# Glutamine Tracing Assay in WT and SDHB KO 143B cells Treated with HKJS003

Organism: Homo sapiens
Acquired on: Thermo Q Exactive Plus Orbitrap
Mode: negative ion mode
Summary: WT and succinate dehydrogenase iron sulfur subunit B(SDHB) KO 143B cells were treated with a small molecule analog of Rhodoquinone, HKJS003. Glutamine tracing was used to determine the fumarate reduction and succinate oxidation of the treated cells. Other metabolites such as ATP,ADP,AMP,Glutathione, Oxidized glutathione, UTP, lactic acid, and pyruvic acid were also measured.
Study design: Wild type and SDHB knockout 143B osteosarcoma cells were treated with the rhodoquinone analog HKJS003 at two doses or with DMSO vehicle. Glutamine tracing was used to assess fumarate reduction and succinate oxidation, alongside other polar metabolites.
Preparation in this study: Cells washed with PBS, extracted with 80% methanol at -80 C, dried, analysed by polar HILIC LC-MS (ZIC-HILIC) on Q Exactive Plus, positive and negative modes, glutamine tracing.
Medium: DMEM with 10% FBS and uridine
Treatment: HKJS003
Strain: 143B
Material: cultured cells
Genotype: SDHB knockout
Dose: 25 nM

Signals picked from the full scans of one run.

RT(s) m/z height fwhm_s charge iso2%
250 193.072 5.3e4 23 - -
252 136.051 3.9e5 23 - -
252 116.024 1.5e5 42 - -
252 200.094 1.2e5 52 - -
252 117.019 1.2e5 7 - -
252 214.073 1.1e5 15 - -
252 228.089 1.0e5 5 - -
252 196.062 1.0e5 19 - -
252 146.054 1.0e5 66 - -
252 174.066 9.6e4 71 - -
252 188.057 9.0e4 13 - -
252 155.035 9.0e4 9 - -
252 211.073 8.5e4 13 - -
252 205.073 8.3e4 6 - -
252 185.046 7.9e4 6 - -
252 147.030 7.5e4 9 - -
252 179.057 7.5e4 12 - -
252 176.046 7.1e4 13 - -
252 177.041 7.0e4 9 - -
252 226.073 7.0e4 3 - -
252 172.070 6.8e4 19 - -
252 228.932 6.7e4 58 - -
252 176.082 6.7e4 51 - -
252 159.030 6.6e4 13 - -
252 188.093 6.5e4 19 - -
252 229.084 6.3e4 4 - -
252 143.035 6.2e4 15 - -
252 199.062 5.8e4 15 - -
252 182.046 5.6e4 7 - -
252 158.035 5.6e4 12 - -
252 176.057 5.1e4 10 - -
252 137.046 5.0e4 16 - -
252 84.027 4.9e4 29 - -
253 103.039 1.5e5 26 - -
253 158.045 1.2e5 13 - -
253 137.037 6.3e4 20 - -
254 289.102 8.3e4 22 - -
256 117.019 8.8e4 9 - -
256 154.946 5.0e4 64 - -
256 97.003 4.9e4 6 - -
259 236.060 7.5e4 20 - -
262 88.039 3.4e5 9 - -
262 159.102 5.2e4 27 - -
263 82.028 3.9e5 6 - -
263 277.018 1.8e5 9 1 -
263 201.088 7.0e4 25 - -
263 217.119 6.1e4 20 - -
263 213.149 4.9e4 102 - -
265 132.011 2.7e5 16 - -
265 110.975 2.7e5 14 - -
265 221.104 1.1e5 19 - -
266 225.089 1.3e5 10 - -
266 169.051 7.4e4 23 - -
266 178.061 6.9e4 53 - -
268 218.205 6.0e4 9 - -
269 76.969 4.0e5 186 - -
269 218.114 2.7e5 10 - -
269 254.080 7.4e4 21 - -
269 138.018 6.3e4 13 - -
270 220.107 3.8e5 22 1 -
270 218.112 1.6e5 12 - -
270 282.103 1.4e5 25 - -
270 127.014 8.3e4 6 - -
270 558.311 8.3e4 23 1 -
270 232.084 5.9e4 4 - -
271 516.264 7.0e4 23 - -
271 444.204 6.9e4 17 - -
272 122.035 3.9e5 27 - -
272 136.050 3.5e5 14 - -
272 76.003 2.6e5 6 - -
272 144.029 1.3e5 22 - -
272 94.003 1.3e5 6 - -
272 120.019 1.2e5 19 - -
272 117.019 9.0e4 7 - -
272 76.987 6.9e4 13 - -
272 193.072 6.3e4 7 - -
272 199.073 6.2e4 16 - -
272 151.062 6.0e4 45 - -
272 489.164 5.9e4 19 - -
272 133.065 5.7e4 137 - -
272 72.008 5.4e4 71 - -
272 99.044 5.3e4 22 - -
272 179.057 5.0e4 9 - -
272 530.280 1.7e5 22 - -
272 544.295 1.5e5 20 - -
272 429.191 6.5e4 24 - -
273 322.077 4.3e5 27 - -
273 445.200 2.8e5 16 1 8
273 318.029 2.7e5 22 - -
273 219.100 1.8e5 23 - -
273 481.178 9.3e4 21 1 -
273 256.059 8.7e4 20 - -
274 475.170 4.8e4 19 1 -
275 262.067 2.0e5 25 - -
275 168.066 1.6e5 19 - -
275 321.081 1.2e5 24 - -
275 400.054 1.1e5 24 - -
276 82.953 3.7e5 7 - -
276 303.081 3.3e5 24 1 -
276 218.094 2.5e5 16 - -
